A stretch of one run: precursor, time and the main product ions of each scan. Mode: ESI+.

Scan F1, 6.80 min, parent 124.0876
123.0820 164
124.0378 292
124.0848 999
124.4794 34

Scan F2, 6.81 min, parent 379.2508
103.0237 260
120.9945 65
156.9065 66
169.1971 57
175.0431 999
176.0457 62
192.0329 75
193.0528 301
251.1303 47
319.2204 60
361.2434 275
361.2864 55
361.3362 47
377.2556 62

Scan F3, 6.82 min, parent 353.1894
93.0385 251
99.0630 172
101.0431 241
111.0987 182
139.1099 197
251.2729 207
285.1714 184
310.3102 169
314.2957 328
331.3023 999
331.3888 248
349.3206 248
351.1700 236
353.1900 425

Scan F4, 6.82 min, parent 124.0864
123.0913 151
123.9648 127
124.0366 133
124.0865 999
124.1384 62

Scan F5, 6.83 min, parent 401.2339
137.1328 58
159.0000 52
179.1773 66
189.0215 61
197.1637 63
225.0354 45
329.1685 68
337.2648 62
341.1327 101
383.3261 58
384.3500 53
399.2160 999
399.3157 57
401.2314 964

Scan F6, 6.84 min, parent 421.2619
97.0671 271
103.0196 435
145.0295 656
175.0429 999
184.0710 179
193.0537 144
195.0315 182
199.0401 230
217.0529 388
235.0747 190
361.2360 694
362.2342 164
363.2033 186
403.2502 377

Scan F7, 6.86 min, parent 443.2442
124.1213 84
139.1094 115
158.9961 131
169.0201 117
287.1367 102
348.1760 115
382.2354 248
385.1961 115
386.2058 237
401.2292 86
441.2190 93
443.2435 999

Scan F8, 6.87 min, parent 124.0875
116.9708 155
124.0856 999

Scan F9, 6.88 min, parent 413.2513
97.0644 257
103.0691 303
145.0184 221
173.0643 476
200.0479 218
202.0538 198
209.0407 194
255.0398 205
314.1965 243
386.2399 999
387.2516 278
397.3044 328
411.2585 341
411.3622 189

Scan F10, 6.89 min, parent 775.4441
223.0326 247
386.1747 253
389.2039 148
399.1398 142
399.2214 999
400.2202 373
413.2663 190
414.1608 148
517.2601 150
519.2592 199
572.2887 182
610.2878 146
741.2714 144
773.6093 136

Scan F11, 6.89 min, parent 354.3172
95.0857 222
120.0358 143
136.1140 183
156.1405 183
173.0103 153
187.0333 214
189.1233 232
313.3057 308
314.2918 153
331.2988 687
332.2156 429
332.3177 145
349.3062 145
354.3167 999

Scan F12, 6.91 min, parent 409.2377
93.0022 263
184.0701 550
216.0313 331
255.1623 186
264.2699 394
304.1547 195
307.1930 297
344.1734 236
349.1633 222
369.2815 217
384.2271 242
387.1717 349
407.2348 600
409.2397 999

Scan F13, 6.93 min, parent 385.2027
124.1180 66
140.1137 95
193.0011 109
228.1068 101
229.1367 88
267.1637 69
285.1714 99
299.2680 90
309.2394 72
325.2068 65
343.3091 68
365.3107 58
383.2207 183
385.2029 999

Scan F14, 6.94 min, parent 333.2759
149.0294 808
161.1326 112
163.1424 93
167.0155 108
167.0381 51
169.8627 109
210.8807 77
218.1157 137
218.8702 115
241.1095 146
267.1799 106
314.1931 115
331.2333 61
333.2798 999

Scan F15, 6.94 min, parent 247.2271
124.0911 999
143.9390 464
156.9357 116
172.0140 374
176.1208 103
187.1241 368
188.2401 129
189.1117 458
206.0832 593
226.0561 335
227.0503 348

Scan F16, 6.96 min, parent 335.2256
77.0053 214
149.0284 999
167.0403 574
193.0036 142
198.1879 129
241.1935 80
245.1766 90
299.2246 122
319.2664 220
319.2987 103
332.2853 177
333.2422 218
333.2769 388

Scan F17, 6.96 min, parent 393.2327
102.9828 318
120.9949 558
135.0113 984
149.0291 163
193.0169 433
194.0140 115
207.0321 999
225.0435 547
289.1908 115
292.1901 107
293.1788 122
371.6925 114
391.2879 148
393.2282 104

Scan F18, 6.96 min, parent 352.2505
95.0851 411
125.0774 502
149.0238 708
167.0358 999
226.9450 354
237.1885 411
281.0072 325
281.0421 422
289.2864 297
309.2388 348
313.1528 400
313.3038 371
330.3687 548
335.2986 651

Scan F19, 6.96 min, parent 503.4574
95.0869 26
110.0608 26
121.9607 21
123.1180 160
196.1261 20
218.0869 22
364.3106 28
402.3690 21
405.2296 22
430.3685 113
431.3686 51
501.2437 21
501.2710 37
503.4573 999

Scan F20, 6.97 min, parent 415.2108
97.0667 36
97.0988 37
120.9945 29
123.1150 36
157.0915 29
264.2760 36
283.1854 30
285.8123 31
286.1620 30
339.2720 31
371.2766 42
413.2175 37
413.2673 30
415.2122 999

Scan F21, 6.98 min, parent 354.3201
105.0698 142
112.1162 135
122.1049 181
126.9178 98
147.0844 111
251.2381 96
311.2750 82
331.3011 723
332.2994 200
333.3195 153
335.2887 203
336.2995 103
352.3127 101
354.3165 999

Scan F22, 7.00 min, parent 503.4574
110.0601 48
110.0917 37
154.0890 40
167.1460 46
241.1127 60
245.1941 57
430.3763 168
435.9352 49
467.3131 37
471.3594 38
485.3446 40
501.2424 61
501.3824 77
503.4570 999

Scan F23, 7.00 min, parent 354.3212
113.0750 269
150.1400 112
175.1528 210
203.1806 175
219.1683 227
283.2460 175
313.2953 131
327.1515 94
331.3023 999
331.3646 177
332.3101 366
335.2947 408
351.3112 162
354.3203 993

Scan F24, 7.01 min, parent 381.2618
172.0128 195
193.1130 310
199.0374 243
227.0704 175
253.2876 189
294.1393 192
317.1789 209
341.2167 596
341.2470 226
342.2302 212
349.8280 175
362.2495 243
379.2140 257
381.2610 999

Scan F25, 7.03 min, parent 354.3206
97.0474 320
139.1529 247
162.0285 254
166.9151 194
195.1068 265
263.2390 222
268.2620 205
311.1693 289
313.2968 387
331.3012 547
332.3108 236
336.3095 231
337.3183 194
354.3218 999

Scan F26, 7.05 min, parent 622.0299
98.9865 75
313.1796 230
317.1596 75
333.9484 110
349.9594 117
368.2556 89
369.2443 397
370.2440 186
373.9660 96
393.9425 116
393.9683 79
540.0108 84
558.0126 81
622.0248 999

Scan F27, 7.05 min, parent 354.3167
101.0598 164
129.0670 141
147.0844 260
196.0984 145
197.2009 159
269.2247 159
272.2403 214
289.1565 170
295.2733 149
313.2944 470
331.3037 607
338.3498 272
352.3000 153
354.3195 999

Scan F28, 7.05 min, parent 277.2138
90.9763 125
107.9777 101
125.1166 106
193.1854 110
200.0219 93
231.0345 41
259.2061 109
277.2166 999

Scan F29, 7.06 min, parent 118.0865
118.0330 139
118.0859 999
118.1299 104
118.5046 19

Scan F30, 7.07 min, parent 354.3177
95.0249 84
139.1451 116
194.0734 99
262.2411 90
270.2797 64
271.1695 91
281.2487 101
313.2877 185
329.1724 79
331.3047 487
331.3819 74
332.3095 220
338.3540 118
354.3207 999

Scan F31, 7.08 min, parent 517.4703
123.1212 201
166.0916 124
179.1108 102
193.2286 131
321.2310 102
376.3271 138
405.3531 129
442.3666 174
444.3928 143
494.2777 112
515.3113 127
515.3762 120
515.4593 945
517.4744 999

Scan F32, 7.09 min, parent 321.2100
98.1051 196
102.9861 838
111.1127 213
117.0771 152
120.9973 420
135.0105 999
153.0237 176
173.1349 114
265.0123 156
289.1906 145
299.1859 136
319.1512 191
319.1771 106
321.2133 255

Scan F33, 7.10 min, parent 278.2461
105.0724 91
151.0681 131
201.0019 105
263.2336 115
273.2327 139
276.0950 115
278.2427 999

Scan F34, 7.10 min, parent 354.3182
99.0619 250
113.0772 200
123.1141 158
131.0904 216
195.1437 158
195.1733 144
240.2032 175
261.2598 185
300.3076 202
331.3052 779
331.3695 235
332.3118 210
338.3340 368
354.3205 999

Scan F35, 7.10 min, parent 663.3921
178.0865 162
207.1047 254
255.0914 129
289.1015 206
311.1113 144
343.1954 999
344.2067 356
345.1861 133
346.2299 121
358.1740 152
417.2703 171
578.6130 142
605.8431 144
661.3920 137

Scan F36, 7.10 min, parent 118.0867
118.0869 999
118.1231 120

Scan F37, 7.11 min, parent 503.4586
95.0752 48
123.1133 241
199.0820 52
366.3234 112
367.3491 57
386.1804 44
430.3646 196
431.3648 90
432.3844 273
433.1944 48
433.3821 165
439.2173 44
501.3542 50
503.4537 999

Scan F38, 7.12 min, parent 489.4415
123.1147 99
123.1510 111
141.0193 109
162.0623 75
177.1259 79
228.1261 93
286.0754 95
323.0979 75
350.3046 103
417.3535 167
431.2839 119
447.8699 89
487.3094 95
489.4440 999

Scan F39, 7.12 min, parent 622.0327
163.1452 106
211.0257 76
241.0622 105
292.9258 102
334.2561 81
365.2622 77
391.9803 98
393.9754 103
395.9597 75
414.9706 78
455.9899 123
540.0131 77
620.3649 91
622.0275 999

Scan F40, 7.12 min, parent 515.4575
123.1136 353
136.0766 62
274.0500 71
371.7507 64
376.3203 74
378.3415 65
387.2471 58
399.2756 68
437.1313 69
442.3716 150
444.3794 307
496.4029 58
512.3240 58
515.4559 999

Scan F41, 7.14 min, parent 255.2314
85.1169 397
97.0632 249
117.9604 299
121.1032 327
125.0973 295
138.1280 299
167.1391 288
171.1419 249
176.9902 397
187.9869 284
191.0815 350
229.1372 291
237.1947 253
237.2184 999

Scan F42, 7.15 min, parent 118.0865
117.9587 100
118.0342 55
118.0857 999
118.1266 87

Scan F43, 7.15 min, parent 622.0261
213.9143 62
254.8976 53
272.9359 59
289.9356 50
311.9663 70
349.9627 53
353.2632 187
354.2766 48
394.9749 49
413.3045 51
415.9689 64
458.3690 65
558.0211 47
622.0267 999

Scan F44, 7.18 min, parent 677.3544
303.2850 102
333.2187 105
346.2823 129
349.2314 116
349.2675 190
365.0212 127
371.2289 108
393.2568 140
397.2003 178
397.2383 186
398.2321 127
447.0968 118
557.4149 143
677.3555 999

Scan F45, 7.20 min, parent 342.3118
100.0617 48
121.0655 50
125.0945 47
135.1230 66
156.1370 101
167.1754 51
177.1614 81
184.1696 63
240.2293 88
247.2459 122
248.2442 60
265.2544 91
282.2783 999
283.2810 179

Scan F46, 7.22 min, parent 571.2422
104.0640 42
141.0203 42
227.0409 78
260.0191 113
288.0149 141
289.0185 66
304.0111 999
305.0123 122
306.0038 96
313.0040 45
331.0202 366
472.2014 150
499.2063 258
500.2106 134

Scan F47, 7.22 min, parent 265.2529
85.1012 291
95.0844 434
155.1420 247
177.1497 445
181.0881 99
182.9838 368
225.1810 236
227.2020 104
247.2404 999

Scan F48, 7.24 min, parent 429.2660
186.0535 14
205.0182 27
214.1660 24
263.2690 19
325.3095 21
329.1710 55
341.7143 29
371.1843 78
385.2568 31
393.2677 26
401.1599 24
407.3029 51
427.2225 73
429.2640 999

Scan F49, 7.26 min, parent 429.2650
109.0985 131
139.1131 119
171.0396 152
181.1104 127
245.8681 119
258.2211 149
266.7578 119
331.1736 144
340.1820 157
393.4007 158
395.3177 147
411.3532 116
427.2924 318
429.2696 999

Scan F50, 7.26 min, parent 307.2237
102.9869 85
267.0461 88
271.0462 181
305.1487 107
305.2602 151
307.2244 999

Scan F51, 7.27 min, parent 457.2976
180.9575 165
199.0401 324
209.0410 319
218.0421 162
223.0184 147
295.1341 152
329.1771 999
343.2184 142
353.7034 263
401.2015 160
403.3655 196
441.3194 165
442.3004 169
455.2879 162

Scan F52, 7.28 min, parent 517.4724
123.1146 74
124.1194 23
177.0186 14
301.2880 17
378.3367 57
379.2849 14
436.8055 17
442.3696 38
444.3815 107
445.3859 57
446.3911 23
515.2874 16
515.4522 117
517.4711 999

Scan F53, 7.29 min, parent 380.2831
109.1025 156
120.9938 383
139.0026 149
173.1133 153
175.0449 419
192.9968 147
214.1599 190
241.0892 167
304.2599 156
307.1953 646
307.2303 147
321.1420 156
378.3175 167
380.2818 999

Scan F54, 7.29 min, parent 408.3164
120.9922 284
128.0819 362
139.0749 265
167.0409 268
184.0732 999
207.0988 320
242.1373 220
242.1593 327
264.2694 912
265.2719 495
309.1770 217
348.2251 255
367.0341 239
408.3105 307

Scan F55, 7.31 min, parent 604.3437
130.0880 46
176.0636 44
218.0629 45
222.0528 54
318.1541 43
319.1616 53
388.2256 129
390.1443 54
418.1511 53
473.2542 93
491.2583 46
558.3405 83
577.3274 65
604.3442 999

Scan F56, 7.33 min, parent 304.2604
89.0592 482
107.0677 999
195.0995 654
231.2072 441
270.0016 572
285.2196 303

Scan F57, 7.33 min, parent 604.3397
200.1078 93
313.2043 99
319.1691 161
325.2772 126
388.2329 205
418.1432 243
448.7958 95
468.1990 102
473.2518 208
512.9485 101
558.3475 113
601.2907 117
601.3661 117
604.3395 999

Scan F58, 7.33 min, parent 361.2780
104.9974 519
105.9997 223
120.9954 292
135.1133 371
148.0400 283
175.0760 355
177.0164 388
177.1638 286
195.1003 292
207.0993 427
241.2183 378
283.2745 227
359.2735 480
361.2740 999

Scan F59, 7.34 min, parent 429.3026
120.9946 258
123.1139 870
128.9604 227
145.0057 304
186.0592 999
223.1541 233
232.0652 589
259.0899 197
317.9238 199
351.1268 197
361.1140 208
401.2591 190
427.2532 238
427.2687 242

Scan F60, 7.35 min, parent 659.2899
139.0162 49
264.2060 40
328.2360 38
375.1711 48
376.2818 56
381.2113 39
399.1342 49
404.0517 44
439.2788 47
481.3124 40
544.8347 44
603.3204 38
633.0481 47
659.2849 999

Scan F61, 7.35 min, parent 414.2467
131.0581 137
167.0124 240
184.0382 146
240.2315 122
264.2713 317
273.0231 193
283.2662 98
313.2530 126
330.2823 199
365.2397 90
367.1448 116
369.3211 109
395.2488 115
414.2455 999

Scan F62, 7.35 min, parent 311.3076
179.0830 118
185.1324 93
192.1837 81
193.1005 71
219.2087 96
237.2067 108
268.2586 108
268.2990 999
269.3098 289
293.2599 111
309.2445 121
311.3061 158

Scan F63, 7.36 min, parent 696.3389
186.0726 179
343.2719 133
347.0258 131
353.2408 148
371.3170 207
393.0844 148
399.2961 145
523.4686 126
581.2327 193
581.2690 164
629.6491 145
637.3015 999
638.3134 233
659.2883 896

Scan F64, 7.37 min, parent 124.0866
123.0910 242
123.1166 74
124.0371 195
124.0856 999

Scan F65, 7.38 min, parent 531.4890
123.1203 95
174.1268 38
203.0786 41
290.2520 40
321.2434 60
392.3532 57
404.3360 43
417.3022 50
458.4074 94
459.3949 50
468.1938 48
529.3514 59
529.5101 38
531.4855 999

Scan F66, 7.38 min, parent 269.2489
121.1001 567
125.1311 540
191.9724 558
213.1458 675
229.2184 639
232.1325 999
258.0424 387

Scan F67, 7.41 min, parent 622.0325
162.9639 53
212.9170 55
241.0841 62
274.9333 74
275.1281 61
321.2385 105
332.9356 63
374.0065 65
558.0298 63
561.0280 53
561.3142 59
567.4680 55
578.4836 56
622.0292 999

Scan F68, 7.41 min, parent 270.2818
124.0856 107
182.0564 82
183.2121 136
203.1226 90
211.2051 122
268.2653 103
268.2955 93
270.2787 999

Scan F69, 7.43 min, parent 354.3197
77.0048 307
99.0630 137
113.0817 173
177.1314 144
180.1780 170
255.2048 122
275.1966 119
313.2892 173
314.1684 157
331.3029 999
332.3065 301
333.2954 118
336.3006 119
354.3230 300

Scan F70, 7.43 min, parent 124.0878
116.9725 200
124.0885 999

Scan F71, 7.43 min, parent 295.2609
95.9010 53
125.1357 239
151.1439 228
192.1697 198
201.1206 139
223.2016 217
223.9929 206
226.7858 136
256.9967 42
295.2601 999

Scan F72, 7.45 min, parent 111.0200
110.0743 999
110.0979 87
111.0647 586
111.0898 473
111.1114 440

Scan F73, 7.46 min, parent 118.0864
116.9742 134
117.9588 165
118.0856 999

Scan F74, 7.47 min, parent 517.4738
123.1147 104
378.3351 22
380.3531 16
388.3260 15
442.2794 12
444.3836 120
445.3860 82
446.3971 118
477.3093 14
483.2990 12
515.2554 14
515.3687 16
515.4634 20
517.4702 999

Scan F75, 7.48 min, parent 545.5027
109.0987 77
123.1162 208
161.0963 72
168.0136 77
295.2136 86
355.2815 69
386.3413 70
415.9461 68
473.4186 77
505.3242 66
526.2596 104
543.4767 242
543.5807 66
545.5048 999

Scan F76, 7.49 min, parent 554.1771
207.0344 107
223.0640 551
224.0673 86
225.0442 127
266.9952 151
281.0497 221
285.0069 74
299.0605 273
355.0707 342
356.0723 183
357.0708 74
371.1017 999
372.1009 273
373.0998 219

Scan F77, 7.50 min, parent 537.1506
208.0361 136
223.0618 513
225.0475 195
227.0382 136
266.9950 129
281.0486 141
285.0114 270
297.0772 119
355.0707 849
356.0796 194
371.1002 999
372.1081 253
373.1024 279
457.3475 223

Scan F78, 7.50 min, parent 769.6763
179.0001 138
195.0007 206
197.9819 81
212.0124 95
217.0732 96
240.0821 84
329.1847 89
367.2673 97
396.2849 84
407.2384 78
442.2640 107
443.3223 111
455.3297 79
769.6761 999

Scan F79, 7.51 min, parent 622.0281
228.1375 51
289.9453 110
296.8723 45
301.1642 49
309.9473 110
327.1641 47
331.0084 47
351.9657 69
393.9716 50
435.9729 46
558.0060 89
604.1041 52
619.4575 47
622.0256 999

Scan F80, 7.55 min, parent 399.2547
172.9916 58
187.0383 45
315.1573 64
316.1679 47
329.1865 49
333.1740 112
345.1566 66
356.2016 44
369.1994 44
374.1982 88
376.1840 46
397.2715 240
397.3243 58
399.2534 999

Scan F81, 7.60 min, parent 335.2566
95.0817 202
133.0987 227
147.1166 151
175.1426 323
179.1819 174
235.2041 158
243.2178 231
294.3143 261
298.2784 147
301.2453 167
303.2084 286
333.2535 241
333.3222 151
335.2524 999

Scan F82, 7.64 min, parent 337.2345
109.1013 60
163.1525 33
164.9680 28
211.9890 33
219.2100 26
227.0639 29
258.8983 30
259.1929 33
260.0245 29
319.3002 35
321.2829 26
335.1829 29
335.2507 64
337.2332 999

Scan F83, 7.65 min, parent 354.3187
87.0305 193
97.1144 127
99.0608 153
109.0961 117
166.0583 130
169.1406 198
195.1552 123
205.1898 128
222.2246 142
242.1241 167
313.2933 494
331.3006 994
332.3040 420
354.3185 999

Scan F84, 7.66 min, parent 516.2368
123.1155 134
187.0223 81
227.0393 99
288.0181 100
304.0082 999
305.0086 104
306.0119 54
313.0070 83
331.0199 297
332.0207 65
446.3966 234
472.1958 128
499.2052 307
501.2065 50

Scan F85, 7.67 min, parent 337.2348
119.0703 128
137.1314 225
140.0665 244
153.1332 182
182.9728 206
233.9750 106
258.0093 130
295.2590 147
315.9421 242
319.2894 166
323.2946 217
333.9502 171
335.2644 136
337.2393 999

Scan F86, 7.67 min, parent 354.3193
99.0615 208
99.1224 143
103.0720 220
113.0835 245
137.1351 138
147.0820 203
249.1855 141
313.2918 347
331.3008 999
332.3078 344
336.3146 197
337.2555 119
338.3479 126
354.3151 788

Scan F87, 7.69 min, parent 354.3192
99.0618 146
103.0734 88
111.1156 79
112.0637 79
127.0944 168
161.0965 185
249.1835 191
295.2739 94
313.2885 257
331.2998 700
332.3118 196
333.3108 165
349.3065 78
354.3185 999

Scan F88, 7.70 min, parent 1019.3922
178.9974 126
299.0284 190
302.0640 198
382.2771 135
519.2692 201
521.1880 999
521.3761 187
522.1991 253
523.4511 126
545.5051 187
546.5244 144
561.3864 131
973.1075 142
999.5797 129

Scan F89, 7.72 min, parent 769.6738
164.9944 180
176.9950 101
179.0011 383
180.9781 157
195.9945 157
197.0112 296
198.9901 109
213.0069 268
230.0194 136
281.1070 157
395.3795 133
529.3596 103
747.9709 112
769.6710 999

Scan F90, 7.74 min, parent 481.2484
82.9528 134
83.0835 132
102.0720 103
270.0055 103
276.0746 122
277.1762 208
358.2575 105
397.1473 126
403.3895 132
422.3586 100
440.2030 102
479.3354 179
479.3993 134
481.2457 999

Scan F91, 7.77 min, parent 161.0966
160.1199 84
161.0935 999
161.1444 134
161.2882 45

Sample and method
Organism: Homo sapiens
Mass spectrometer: maXis
Material: saliva
Clinical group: healthy, caries free
Extract: methanol-water (4:1)
Method: C18 reverse phase, ESI positive, maXis
Dentition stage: Mixed
Study: Children Saliva
Keywords: Saliva Childhood Caries Health
